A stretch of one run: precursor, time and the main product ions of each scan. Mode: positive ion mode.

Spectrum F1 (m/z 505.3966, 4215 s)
m/z	height
109.0843	12
111.1174	3
123.0855	12
125.0856	8
137.1511	8
151.1447	21
155.1488	7
179.2023	4
193.2233	11
221.1166	6
235.0776	6
241.0802	3
253.0801	5
265.2183	3
267.2549	4
296.3182	6
319.2597	3
321.2753	3
349.1744	4
351.3614	5
363.3231	5
379.3494	10
389.3103	3
407.4369	8
435.4660	6
469.4047	7
487.4221	100
488.2096	15

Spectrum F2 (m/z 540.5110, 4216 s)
m/z	height
540.0029	18
540.6744	100

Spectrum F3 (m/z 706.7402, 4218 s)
m/z	height
622.8658	3
623.7859	3
633.9307	3
654.8701	12
671.8845	4
672.8071	100
689.8606	13
690.7984	34

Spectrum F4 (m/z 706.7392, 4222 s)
m/z	height
167.1694	2
632.8135	4
653.7719	12
671.7617	100
672.5215	3
688.8007	13
689.8027	30

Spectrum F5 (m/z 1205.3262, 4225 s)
m/z	height
267.0510	13
281.0404	48
282.0874	22
283.1180	22
295.1450	10
327.0472	14
340.9918	44
342.1158	24
343.1534	20
355.0702	73
356.0651	46
357.0690	39
359.0045	9
415.1174	10
429.1414	100
430.1314	80
431.1529	62
432.1375	21
503.1246	44
504.1318	43
505.1747	39
506.1750	18
582.7318	12
623.8185	11
624.8600	26
625.8482	11
1187.3237	15
1188.3242	24

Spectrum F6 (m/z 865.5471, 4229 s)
m/z	height
340.0367	14
473.5369	63
490.0517	2
491.5103	100
492.1893	3
847.2230	5
848.3972	13

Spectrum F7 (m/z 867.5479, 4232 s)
m/z	height
340.1154	17
341.0603	6
361.3778	4
363.4386	4
473.5725	67
475.5428	77
490.6826	7
491.5565	91
492.5680	67
493.5567	100
538.6255	4
571.7176	5
585.6151	5
599.6184	8
613.7091	8
617.5175	5
629.6537	5
682.7344	6
739.9606	5
755.8760	8
797.9089	4
809.0336	7
811.0356	4
823.8706	5
849.1050	22
849.9308	71
850.6079	32
851.4432	5

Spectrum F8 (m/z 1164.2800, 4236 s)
m/z	height
580.8684	18
581.8551	70
582.7510	100
583.6561	65
584.6304	18

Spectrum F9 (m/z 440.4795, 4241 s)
m/z	height
282.3250	5
286.3229	8
300.3646	100
314.3740	3
342.4113	3
352.4330	2
356.3954	52
370.4444	6
384.4609	7
440.4845	5

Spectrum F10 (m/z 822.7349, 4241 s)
m/z	height
521.4991	12
522.4740	33
523.4883	43
524.5090	23
525.5528	19
536.6088	2
537.4855	2
547.4985	6
548.5214	24
549.4990	56
550.5276	81
551.5111	100
552.4755	3
553.6534	4
563.5485	3
565.5421	3
575.6023	8
576.5327	32
577.5480	47
578.5463	10
579.6440	11
605.6399	4
766.5163	2
787.7970	4
804.8958	4
805.7637	30

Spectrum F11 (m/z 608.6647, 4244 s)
m/z	height
272.3336	13
300.3676	40
352.4336	20
356.4263	40
370.3939	33
552.6169	21
589.7366	41
590.7354	100
591.6896	66

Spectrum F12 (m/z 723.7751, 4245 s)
m/z	height
364.2953	4
669.6420	8
671.8156	2
688.9153	13
689.8420	23
705.8485	4
706.8668	100
707.8167	9

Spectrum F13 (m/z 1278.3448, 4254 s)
m/z	height
265.0439	5
267.0443	7
281.0467	52
282.1399	13
283.1903	7
295.0624	4
324.9579	11
327.0208	7
341.0246	41
341.9919	12
343.0098	9
355.0479	100
356.0535	42
357.0077	27
359.0501	6
369.1363	7
415.0220	5
416.0247	5
429.0622	74
430.0516	37
431.1512	36
503.0510	46
504.1102	30
505.2194	23
577.2805	5
1245.0752	6
1260.3887	7
1261.2863	11

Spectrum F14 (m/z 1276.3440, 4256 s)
m/z	height
265.0414	3
266.9843	7
281.0130	35
295.1817	4
299.0179	5
324.9302	12
326.9380	5
341.0064	33
344.9614	3
355.0763	100
359.0040	5
369.0699	5
415.0817	8
429.0539	89
503.1072	56
577.0610	6
651.0260	2
725.0292	2
1242.3942	2
1243.3660	3
1258.4891	6
1259.4045	6

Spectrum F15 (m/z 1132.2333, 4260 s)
m/z	height
296.3303	9
297.3336	4
324.3618	3
552.6063	97
553.6094	92
554.6122	12
562.6265	2
563.6306	2
580.6369	94
581.6404	100
582.6435	15

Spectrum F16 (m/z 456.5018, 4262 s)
m/z	height
283.3161	3
284.3197	2
300.3247	27
301.3279	100
302.3312	86
329.3566	2

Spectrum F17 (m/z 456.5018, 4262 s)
m/z	height
300.4313	28
301.3805	100
302.3442	92

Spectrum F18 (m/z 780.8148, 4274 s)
m/z	height
193.2139	4
389.2538	5
392.2496	13
509.4626	9
523.1187	4
535.4379	6
639.7559	3
655.6901	4
669.7588	3
673.7480	7
689.6857	3
692.8083	8
697.8218	8
709.8507	8
713.8519	4
715.8567	9
717.7826	8
724.8527	4
727.8137	12
729.8388	7
731.9003	3
744.5536	3
745.7772	24
746.9151	4
761.8237	4
762.7650	36
763.7349	30
780.8204	100

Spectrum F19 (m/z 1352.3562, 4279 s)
m/z	height
281.0949	28
282.0182	12
283.1148	4
295.1660	4
324.9790	16
326.0374	6
326.9981	9
341.0020	40
342.0250	18
343.0717	12
355.0797	100
356.0429	37
357.0371	23
358.9800	8
369.1533	7
415.0338	9
416.0885	3
417.0726	3
429.1008	100
430.1021	46
431.0813	37
503.1646	36
504.0987	27
505.1240	20
577.1700	5
1096.6914	3
1319.2772	3
1335.3147	4

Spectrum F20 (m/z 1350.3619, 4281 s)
m/z	height
281.0240	18
295.1424	2
298.9746	2
324.9717	11
326.8862	6
340.9747	37
344.9189	2
355.0163	88
359.0453	4
369.1227	6
415.0585	8
429.0079	100
502.0366	2
503.0531	41
577.1121	5
651.0795	3
1316.9943	3
1331.5792	2
1332.4323	5
1333.3367	2

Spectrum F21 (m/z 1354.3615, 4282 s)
m/z	height
281.0556	24
282.0707	14
283.1935	8
325.0294	18
325.9913	23
327.0153	24
329.0558	9
341.0310	28
342.0336	37
343.1182	18
355.1014	100
356.0794	79
357.1076	58
358.0310	21
359.0701	11
370.1697	11
429.0212	79
430.0197	59
431.0822	72
432.0445	33
433.0983	20
503.0551	23
504.1215	25
505.0923	39
505.9828	10
1320.1074	8
1336.2360	15
1337.2755	13

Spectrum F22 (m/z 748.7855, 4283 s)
m/z	height
492.5507	3
674.8526	4
695.8408	14
712.9235	4
713.8558	100
730.9215	10
731.8431	28

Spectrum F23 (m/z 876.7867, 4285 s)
m/z	height
548.5659	4
549.5778	5
550.6273	3
551.6144	2
575.6235	26
576.6595	86
577.6009	100
578.6014	24
579.5880	25
601.6656	7
602.6708	28
603.6661	45
604.6470	38
605.6024	49
631.6652	3
841.8408	8
859.0562	7
859.9194	69

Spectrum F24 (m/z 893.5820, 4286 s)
m/z	height
339.9579	11
457.2358	3
483.2877	2
501.4872	67
513.3820	4
519.4881	100
520.3045	2
539.2355	5
580.6869	6
819.7086	4
836.7435	3
837.7307	6
857.9034	2
858.8606	3
875.0489	12
875.8769	36
876.6732	7

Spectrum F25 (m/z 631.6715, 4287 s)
m/z	height
151.0880	16
165.1152	9
193.1752	11
309.3780	6
323.3929	6
337.3098	7
348.3979	8
351.4321	8
365.4329	7
379.4163	8
393.4070	11
407.3661	10
421.4885	9
435.3615	11
449.4054	9
463.4437	10
477.5652	10
491.4844	9
505.4945	14
519.5990	11
533.6241	9
547.5908	11
561.6812	8
575.4075	8
602.6816	21
604.6620	16
613.6518	100
614.6144	9

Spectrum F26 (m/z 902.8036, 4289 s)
m/z	height
576.6289	3
577.6883	2
601.6572	30
602.6744	91
603.6282	100
604.6343	44
605.6275	39
629.6497	2
630.6525	3
631.6495	4
867.8907	11
884.2953	2
885.1799	18
885.9249	90

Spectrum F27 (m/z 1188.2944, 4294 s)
m/z	height
580.8223	93
581.6296	33
594.7902	3
608.8436	100
609.6129	37

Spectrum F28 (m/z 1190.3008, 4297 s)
m/z	height
296.3302	5
297.3334	3
352.3930	3
353.3958	3
580.6372	45
581.6407	96
582.6434	57
583.6462	7
591.6598	2
608.6685	43
609.6713	100
610.6746	66
611.6784	10

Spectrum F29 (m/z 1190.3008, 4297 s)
m/z	height
580.7831	46
581.7343	87
582.6725	42
608.8237	47
609.7733	100
610.7092	52

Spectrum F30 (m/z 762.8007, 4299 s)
m/z	height
124.9986	2
184.0725	100
185.0762	5
186.0764	2
744.7793	2

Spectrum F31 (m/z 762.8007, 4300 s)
m/z	height
184.0376	8
227.1026	3
241.1756	3
255.3108	5
269.2435	5
283.2003	4
297.2448	6
311.2844	4
325.1940	5
353.2725	6
367.3823	7
381.4387	4
395.4226	4
409.4730	5
423.5179	4
451.5301	4
465.4961	3
493.5353	3
535.5443	4
577.6353	8
619.6342	3
688.8735	3
709.7581	7
726.9315	3
727.8621	40
744.0948	8
745.0467	42
745.8529	100

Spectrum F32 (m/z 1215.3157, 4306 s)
m/z	height
352.7544	2
604.5139	6
606.8170	100
607.7538	76
608.8284	80
609.7193	79
946.7034	3
1197.3873	8
1203.0441	3

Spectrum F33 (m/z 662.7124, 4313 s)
m/z	height
326.3600	5
340.3891	100
341.3836	4
350.3703	4
354.4018	6
356.4342	28
551.2720	7
578.7371	3
602.8093	4
604.6395	4
607.4061	40
618.8041	4
620.8373	4
626.8735	5
627.8481	10
632.7174	6
644.7806	62
645.7750	63

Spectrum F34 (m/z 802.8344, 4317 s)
m/z	height
184.0210	3
746.9270	5
749.9299	2
766.9468	3
767.8764	12
783.8571	2
784.9633	36
785.8500	100

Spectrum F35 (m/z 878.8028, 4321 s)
m/z	height
550.5283	4
551.5021	4
576.8359	3
577.6999	34
578.5869	90
579.4842	100
580.1337	4
603.5760	9
604.5723	32
605.5449	41
606.5602	4
607.5781	4
633.6181	3
860.9531	4
861.8135	28

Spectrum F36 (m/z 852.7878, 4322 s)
m/z	height
524.5518	3
525.5477	3
549.6087	2
550.6646	7
551.6481	24
552.6174	58
553.5517	56
577.7227	23
578.6621	82
579.5473	100
580.4700	5
581.5795	3
606.6227	6
607.6445	9
835.7971	17

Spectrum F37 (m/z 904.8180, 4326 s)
m/z	height
576.6193	3
577.6356	3
578.6319	3
579.6024	2
603.7188	28
604.6670	97
605.5801	100
606.3930	3
630.6670	2
631.6548	3
632.6638	4
633.6324	4
869.9113	2
887.8051	38

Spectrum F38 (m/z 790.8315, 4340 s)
m/z	height
605.6144	6
716.8975	3
737.8427	12
755.8517	100
772.9309	7
773.8876	25

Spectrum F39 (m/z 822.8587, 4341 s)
m/z	height
184.0564	10
521.6306	9
523.6038	63
535.5792	6
537.6609	10
549.4989	100
551.5522	89
563.5642	8
577.5542	62
650.6963	23
697.8470	10
715.8629	10
731.8766	7
734.8895	16
737.8915	6
738.8846	6
739.8724	10
751.8985	7
753.9589	8
757.8490	42
759.9341	10
764.7547	6
766.8727	9
769.9415	28
771.9020	11
787.9352	18
804.9274	70
805.9115	22

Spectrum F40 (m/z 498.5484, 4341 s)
m/z	height
283.3167	2
300.3250	30
301.3280	100
302.3314	74
311.3456	3
312.3513	3
328.3535	3
329.3591	14
330.3627	12
338.3764	5
339.3804	21
340.3834	24
358.3929	2
409.4555	4
410.4612	9
498.5469	5

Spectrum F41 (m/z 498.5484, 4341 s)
m/z	height
301.3675	100
302.3530	70
329.4001	5
339.4158	9
409.5031	3

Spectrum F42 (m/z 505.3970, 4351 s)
m/z	height
109.1287	6
123.1066	8
179.2125	5
193.1781	8
253.2040	8
265.3286	4
267.3015	5
277.0526	7
281.1042	9
283.1023	6
291.1192	4
309.0644	4
351.3999	11
379.2609	9
387.3592	4
403.4836	7
420.5089	4
425.4045	5
429.3041	5
431.4437	9
435.5174	4
437.5208	5
447.3325	10
448.8509	6
487.4607	100
488.3941	14
496.5648	13
497.4271	11

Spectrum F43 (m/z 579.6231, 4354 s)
m/z	height
562.7505	100

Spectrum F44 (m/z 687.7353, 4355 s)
m/z	height
151.0885	4
165.1356	8
281.3113	4
309.2804	4
323.3277	6
337.3524	6
351.3398	8
365.3761	8
379.3789	8
393.4067	10
407.4369	8
435.4594	10
449.5098	8
463.5010	12
477.5427	9
491.5417	9
505.5052	12
519.5408	12
533.6551	9
547.5702	10
561.6176	12
575.6396	10
589.6477	11
603.6467	14
617.7040	13
631.6741	13
660.8029	9
669.7414	100

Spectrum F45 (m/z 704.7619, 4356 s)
m/z	height
184.1478	3
284.2896	58
312.3214	5
320.3191	9
340.3520	69
362.3842	5
380.3690	37
394.4457	2
436.5264	2
606.5786	2
644.8770	3
668.7954	4
669.8001	11
673.9547	4
674.7851	3
686.7803	51
687.7934	100
688.6768	2

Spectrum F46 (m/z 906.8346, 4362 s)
m/z	height
550.5441	3
551.5240	2
577.5554	12
578.5760	34
579.5369	35
603.6020	12
604.6716	37
605.6413	65
606.5989	94
607.5315	100
631.6541	5
632.6148	21
633.6019	26
634.5979	2
635.5911	3
660.6088	3
661.6376	4
889.0819	5
889.8603	35

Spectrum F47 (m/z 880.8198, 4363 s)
m/z	height
551.5960	5
552.6017	13
553.5891	11
577.7241	21
578.7037	73
579.6509	100
580.5972	68
581.5354	73
605.6555	16
606.6417	59
607.5887	74
634.6468	2
635.6440	3
863.1143	3
863.8846	18

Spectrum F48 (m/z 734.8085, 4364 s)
m/z	height
153.0581	2
155.1684	2
169.1291	2
183.1927	2
184.0703	7
300.2975	5
356.4106	4
370.3546	4
536.7428	14
646.8270	3
650.8024	3
699.8477	2
715.9551	7
717.0118	39
717.8320	100

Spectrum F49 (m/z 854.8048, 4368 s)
m/z	height
551.5302	19
552.5511	65
553.5235	65
579.5937	23
580.6074	90
581.5401	100
582.1509	3
608.6008	4
609.6110	5
836.9333	4

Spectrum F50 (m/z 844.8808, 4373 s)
m/z	height
97.1004	13
143.1853	8
184.0724	100
263.7094	11
372.1043	11
467.1762	12
537.6155	40
551.5892	11
778.6551	10
827.8662	20
828.8454	11

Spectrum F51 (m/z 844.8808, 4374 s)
m/z	height
184.0526	2
477.4866	2
518.4946	2
537.7399	7
548.9242	2
561.7225	4
576.7070	3
577.6525	4
593.6241	2
702.7904	2
769.9074	3
772.0128	2
785.8668	7
787.9459	2
788.9434	3
789.8123	11
793.1414	3
799.8723	3
809.9390	16
810.9692	18
811.9872	5
813.9854	4
817.9368	3
827.9316	72
828.9376	100

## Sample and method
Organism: Homo sapiens
Mass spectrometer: LTQ Orbitrap Velos
Extract: MPLEx chloroform phase (lipids)
Time: 36 h
Material: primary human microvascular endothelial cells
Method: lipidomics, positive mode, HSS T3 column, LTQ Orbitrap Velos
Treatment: icMERS-CoV infection
Project: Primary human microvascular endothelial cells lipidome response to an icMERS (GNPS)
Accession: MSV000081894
